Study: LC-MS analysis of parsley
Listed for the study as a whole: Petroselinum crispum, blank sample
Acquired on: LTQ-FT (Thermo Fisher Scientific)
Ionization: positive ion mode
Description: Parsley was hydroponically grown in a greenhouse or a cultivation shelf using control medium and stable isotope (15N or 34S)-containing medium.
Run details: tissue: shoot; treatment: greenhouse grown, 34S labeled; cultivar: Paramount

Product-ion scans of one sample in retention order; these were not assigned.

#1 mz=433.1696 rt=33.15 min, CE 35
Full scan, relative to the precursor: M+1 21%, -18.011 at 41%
138.9335|25% 209.1310|29% 253.1518|42% 270.2361|64% 271.0681|55% 310.1816|27% 387.1009|52% 397.1369|39% 415.2152|100% 424.3266|39%

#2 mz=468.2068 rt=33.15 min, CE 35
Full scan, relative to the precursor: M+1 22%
262.8722|12% 289.1942|22% 296.1514|17% 307.0729|35% 321.9627|13% 388.1770|11% 397.8008|100% 415.4558|23% 416.2089|16% 451.2473|86%

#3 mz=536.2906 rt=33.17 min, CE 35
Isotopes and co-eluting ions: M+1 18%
357.2032|100% 518.2815|3% 518.9592|6%

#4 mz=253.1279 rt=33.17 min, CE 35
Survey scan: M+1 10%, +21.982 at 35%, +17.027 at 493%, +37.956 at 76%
102.9901|14% 133.0696|9% 146.9545|11% 150.9263|2% 207.0902|39% 235.1127|100%

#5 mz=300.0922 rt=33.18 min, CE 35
135.9779|100% 146.9651|3% 164.9964|6% 253.1761|5% 254.1164|18% 255.0921|6%

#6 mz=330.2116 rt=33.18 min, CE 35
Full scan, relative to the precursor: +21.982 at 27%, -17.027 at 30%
158.1147|2% 175.2038|4% 295.1784|3% 312.0706|10% 313.1323|100%

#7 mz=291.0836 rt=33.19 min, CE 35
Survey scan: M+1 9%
125.9283|7% 203.0087|20% 227.1527|7% 233.2865|9% 245.1667|7% 246.2031|12% 247.1852|11% 272.2749|23% 273.2050|100% 281.1579|7%

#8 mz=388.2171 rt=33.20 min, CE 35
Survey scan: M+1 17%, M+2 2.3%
162.0425|2% 209.0386|100% 370.1289|2% 370.8491|3%

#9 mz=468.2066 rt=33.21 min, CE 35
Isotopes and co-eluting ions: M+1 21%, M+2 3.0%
282.3442|14% 288.1741|64% 289.0344|30% 305.1791|18% 306.1085|96% 396.7732|65% 414.3470|27% 415.0130|40% 432.3977|23% 449.9503|100%

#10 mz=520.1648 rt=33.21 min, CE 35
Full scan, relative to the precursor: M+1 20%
147.0427|20% 162.9502|23% 164.9676|19% 308.2898|14% 308.8926|70% 320.0447|17% 320.9127|100% 323.1193|32% 338.6763|82% 502.4296|27%

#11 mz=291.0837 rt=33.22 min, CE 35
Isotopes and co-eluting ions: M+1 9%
131.0748|12% 228.1648|12% 233.0132|12% 245.0866|17% 247.1429|18% 255.0613|15% 259.2351|11% 260.1427|11% 271.8653|10% 273.1278|100%

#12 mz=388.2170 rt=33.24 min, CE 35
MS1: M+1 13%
161.9945|3% 209.0132|100% 370.4544|5%

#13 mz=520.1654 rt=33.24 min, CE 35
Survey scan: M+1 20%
146.8733|29% 162.9230|28% 165.0696|18% 309.0693|54% 320.3287|39% 320.9802|100% 323.0262|38% 338.9601|85% 484.8371|42% 502.2871|35%

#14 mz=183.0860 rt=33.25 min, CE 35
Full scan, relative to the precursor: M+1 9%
68.9326|4% 99.0162|4% 110.9849|4% 122.9735|3% 129.0163|12% 137.0795|2% 141.9368|8% 147.0058|56% 155.0264|3% 164.9062|100%

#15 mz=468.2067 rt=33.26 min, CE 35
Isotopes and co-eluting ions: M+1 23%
269.8952|18% 288.1359|40% 289.0651|42% 306.1774|100% 376.8420|21% 396.7740|26% 415.0670|23% 432.4719|16% 450.2429|92% 451.2038|19%

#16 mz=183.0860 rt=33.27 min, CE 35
68.9551|4% 98.9802|3% 110.9909|4% 129.0371|11% 141.9687|5% 147.0447|57% 164.9551|100%

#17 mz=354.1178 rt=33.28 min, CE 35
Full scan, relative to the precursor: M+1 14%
146.0226|3% 174.0013|32% 192.0129|100% 336.0423|22%

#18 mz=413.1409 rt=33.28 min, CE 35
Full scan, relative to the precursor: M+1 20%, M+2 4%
268.1021|7% 281.0414|100% 395.1394|3%

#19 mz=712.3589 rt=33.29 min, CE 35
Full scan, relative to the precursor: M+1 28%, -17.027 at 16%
371.1964|100%

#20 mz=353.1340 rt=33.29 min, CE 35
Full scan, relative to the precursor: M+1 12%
205.8918|4% 207.0658|10% 224.0619|58% 317.0448|4% 318.2374|2% 335.1658|100% 336.1718|13%

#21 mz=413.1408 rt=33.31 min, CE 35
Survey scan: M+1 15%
268.1447|6% 281.0980|100%

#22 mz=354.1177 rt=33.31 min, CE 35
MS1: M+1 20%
145.9798|2% 174.0614|33% 192.0181|100% 335.3295|2% 336.1394|19%

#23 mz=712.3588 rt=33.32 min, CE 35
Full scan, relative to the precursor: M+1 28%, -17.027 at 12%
371.1456|100%

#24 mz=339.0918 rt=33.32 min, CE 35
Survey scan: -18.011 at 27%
136.0647|5% 158.9155|3% 162.8927|6% 176.9650|11% 251.8328|3% 253.2158|3% 292.8442|5% 303.0997|9% 321.1557|100% 329.8458|4%

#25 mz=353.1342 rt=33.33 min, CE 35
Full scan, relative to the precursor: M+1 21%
181.9751|3% 205.9963|3% 206.9879|11% 223.9805|82% 317.1715|4% 318.2519|3% 335.1286|100% 336.2147|10%

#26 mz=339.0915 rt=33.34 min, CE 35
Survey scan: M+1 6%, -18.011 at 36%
136.0865|2% 159.0993|3% 162.7960|2% 177.1231|7% 303.3240|4% 320.9801|100%

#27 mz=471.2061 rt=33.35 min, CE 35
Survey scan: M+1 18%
158.9854|39% 273.2349|64% 291.2183|100% 294.7169|48% 309.2740|44% 320.9048|58% 339.3848|89% 421.3999|57% 436.0469|36% 453.3333|57%

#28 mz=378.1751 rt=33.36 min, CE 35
180.1094|4% 180.8903|8% 199.0748|25% 213.0178|3% 217.1347|5% 232.0350|3% 289.2066|3% 332.1707|4% 360.2981|100% 361.0664|17%

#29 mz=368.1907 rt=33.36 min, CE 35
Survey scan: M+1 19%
206.1268|14% 267.0032|9% 287.8227|7% 322.1875|11% 327.2503|9% 332.2122|6% 337.2079|7% 350.2870|100% 351.0540|65% 358.7797|6%

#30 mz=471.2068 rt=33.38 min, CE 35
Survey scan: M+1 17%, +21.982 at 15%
245.0403|31% 273.0749|25% 294.9115|23% 307.8129|34% 309.0759|81% 320.7610|100% 339.0870|93% 427.3487|35% 453.0992|39% 454.4541|21%
